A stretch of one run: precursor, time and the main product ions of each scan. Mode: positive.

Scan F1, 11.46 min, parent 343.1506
strong (>30%): 105.0335 163.0750
medium (5-30%): 106.0370 150.9687 164.0763 272.0028
weak (<5%): 206.8674 208.8652 221.0346 247.1666 260.8805 276.8663 283.0214 295.8802 302.0032 318.3760 321.0724 331.2094 335.8538 341.3007

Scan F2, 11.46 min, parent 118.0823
strong (>30%): 118.0859
medium (5-30%): 76.9322 86.0032 91.9540 94.9447 105.0118 115.0153 116.0044

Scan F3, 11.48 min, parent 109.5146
strong (>30%): 87.0055 96.0101
medium (5-30%): 82.9957 86.0060 87.0644 90.0092 90.9479 95.0130 97.0102 98.0121 99.0108 104.0184 106.0337

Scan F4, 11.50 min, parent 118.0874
strong (>30%): 118.0871
medium (5-30%): 94.9438 100.0440

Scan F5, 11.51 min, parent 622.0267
strong (>30%): 622.0291
medium (5-30%): 123.0090 219.8187 240.8548 248.9775 254.8971 274.9182 310.0128 337.0939 379.8576 398.7761 444.7258 461.1336 494.8060 499.7540 519.9995 539.9968 558.7833 559.4463 567.1788 567.7787 578.7822

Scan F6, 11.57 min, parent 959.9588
strong (>30%): 957.9764 959.9597
medium (5-30%): 211.0932 233.0859 329.3192 484.3257 576.7400 581.8830 710.7554 711.9808 713.9966 743.5601 790.0121 795.7596 816.6642 825.9879 836.6858 858.6639 888.2889 914.5942 922.0067 940.9317

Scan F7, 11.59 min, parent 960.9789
strong (>30%): 169.0506 251.1266 299.8423 338.1113 355.3195 471.3751 494.9196 571.6662 605.7030 694.9456 698.6334 711.9316 745.8063 787.5824 823.0422 903.9404 922.0082 923.0192 957.9875 958.4294 959.0031 960.9821

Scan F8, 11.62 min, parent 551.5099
strong (>30%): 115.9589 526.9958
medium (5-30%): 133.9692 135.9689 236.9605 247.9312 250.9147 264.9317 319.9357 333.7574 337.1113 339.1028 359.3786 453.9525 496.4622 512.0913 526.0017 526.4929 527.4957 527.9913 536.9935 537.9834

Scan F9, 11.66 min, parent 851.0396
strong (>30%): 808.0013
medium (5-30%): 245.9377 543.9593 563.9739 675.9900 694.0009 809.0044 851.0372
weak (<5%): 227.9258 236.9638 299.9315 335.9476 557.6517 656.9835 676.9913 808.8887

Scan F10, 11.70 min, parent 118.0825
strong (>30%): 118.0846
medium (5-30%): 94.9438 112.9548 113.9622

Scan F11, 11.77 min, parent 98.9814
strong (>30%): 87.0064 98.9831
medium (5-30%): 86.8795 95.9920 96.0104 97.0104

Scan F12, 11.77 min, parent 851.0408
strong (>30%): 808.0013
medium (5-30%): 212.9153 245.9446 299.9329 563.9706 675.9819 809.0017
weak (<5%): 340.9279 411.9430 431.9430 538.7200

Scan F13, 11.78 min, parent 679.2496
strong (>30%): 337.1040 365.1334 366.1363
medium (5-30%): 253.0878 287.8665 319.8386 348.9784 358.8326 367.0617 485.7307 495.3582 505.8048 548.6606 597.9474 598.7223 598.9596 613.6922 620.8826 621.0978 638.0283 645.0358 676.7283

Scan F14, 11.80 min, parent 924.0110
strong (>30%): 922.0098
medium (5-30%): 677.9760 789.9911
weak (<5%): 247.9313 565.9628

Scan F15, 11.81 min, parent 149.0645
strong (>30%): 105.0328 135.1052
medium (5-30%): 88.0071 95.0400 108.9572 123.9669 126.9446 132.0053 136.1042 144.9812

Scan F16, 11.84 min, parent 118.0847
strong (>30%): 118.0867
medium (5-30%): 90.9490 115.9660

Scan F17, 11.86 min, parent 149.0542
strong (>30%): 105.0342 135.1022
medium (5-30%): 105.0666 121.0272 122.0184 140.9521

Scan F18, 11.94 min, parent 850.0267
strong (>30%): 808.0021
medium (5-30%): 245.9370 339.9375 543.9543 563.9583 564.9706 675.9776 808.9996
weak (<5%): 232.9201 299.9303 337.1079 431.9353 431.9610 451.9526 676.9999 787.9948 809.9923

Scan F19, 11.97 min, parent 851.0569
strong (>30%): 807.9973
medium (5-30%): 339.9393 675.9824 809.0071
weak (<5%): 245.9343 451.9468 543.9656 693.9844 694.8624 797.2974 810.0184 851.0500

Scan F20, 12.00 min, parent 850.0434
strong (>30%): 808.0019
medium (5-30%): 243.9397 319.9355 339.9366 563.9659 675.9814 809.0065 850.0396
weak (<5%): 256.9691 257.9576 523.9619 535.9606 583.9688 655.9835 807.8801

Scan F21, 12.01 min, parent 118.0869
strong (>30%): 118.0867
weak (<5%): 85.9474

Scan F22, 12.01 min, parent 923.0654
strong (>30%): 247.9309 321.9291 565.9631 677.9774 789.9904
medium (5-30%): 185.9500 229.9211 236.9592 245.9363 250.9095 299.9269 319.9308 339.9383 431.9458 433.9433 453.9493 543.9551 545.9592 566.9507 657.9692 678.9792 790.9914

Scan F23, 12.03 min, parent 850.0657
strong (>30%): 807.9993
medium (5-30%): 245.9386 411.9428 543.9598 675.9835 809.0069
weak (<5%): 175.9912 232.9274 299.9199 451.9434 503.9674 535.3014 695.9962 807.8990

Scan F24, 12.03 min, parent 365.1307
strong (>30%): 365.1361
medium (5-30%): 354.3695
weak (<5%): 139.0205 206.8988 228.8905 230.8439 249.0406 254.8931 257.0432 267.8865 269.0317 279.8620 318.8812 319.0907 325.8668

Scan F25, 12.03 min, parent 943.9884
strong (>30%): 943.9915
medium (5-30%): 163.0722 338.1041 433.9490 475.8309 525.2049 535.3114 563.7081 565.9709 606.8050 618.7030 686.7482 795.9582 908.7374 921.9554
weak (<5%): 401.8626 537.5583 594.8965 630.7361 727.2548 753.8961 781.3533

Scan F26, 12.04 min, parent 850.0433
strong (>30%): 807.9979
medium (5-30%): 245.9343 471.9765 543.9536 563.9691 675.9766 808.9982 850.0396
weak (<5%): 183.1025 230.9191 248.9167 258.9647 264.9457 299.9265 339.9300 388.9795 412.7134 451.9417 667.9838 694.9793 695.9855 807.8722

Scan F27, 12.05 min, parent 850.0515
strong (>30%): 807.9999 850.0499
medium (5-30%): 245.9436 563.9769 675.9781 807.8723 809.0034 810.0002
weak (<5%): 175.9899 246.9233 248.9181 254.9640 359.9492 566.9333 616.3545 695.9729 806.5951 808.6392 808.9296

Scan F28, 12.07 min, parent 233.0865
strong (>30%): 81.0323 105.0249 154.9429 160.9881 188.9256 192.9764 197.0072 199.8559 209.0671 211.9370 215.0302 217.1077
medium (5-30%): 101.0678

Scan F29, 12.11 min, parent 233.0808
strong (>30%): 233.0791
medium (5-30%): 105.0333 178.9975 185.0470 205.0253 210.9341 210.9732 211.9393 228.9126
weak (<5%): 84.0435 127.9923 155.9745 163.0798 167.9570 186.1215 191.0532 202.0210 203.9348 204.9683 213.9409 215.0194 228.9561

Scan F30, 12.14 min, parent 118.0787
strong (>30%): 76.9296 94.9435

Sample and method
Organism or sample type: Homo sapiens
Instrument: maXis
Material: feces
Data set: Danone fermentation study
Tags: fecal, fermentation, fermented foods
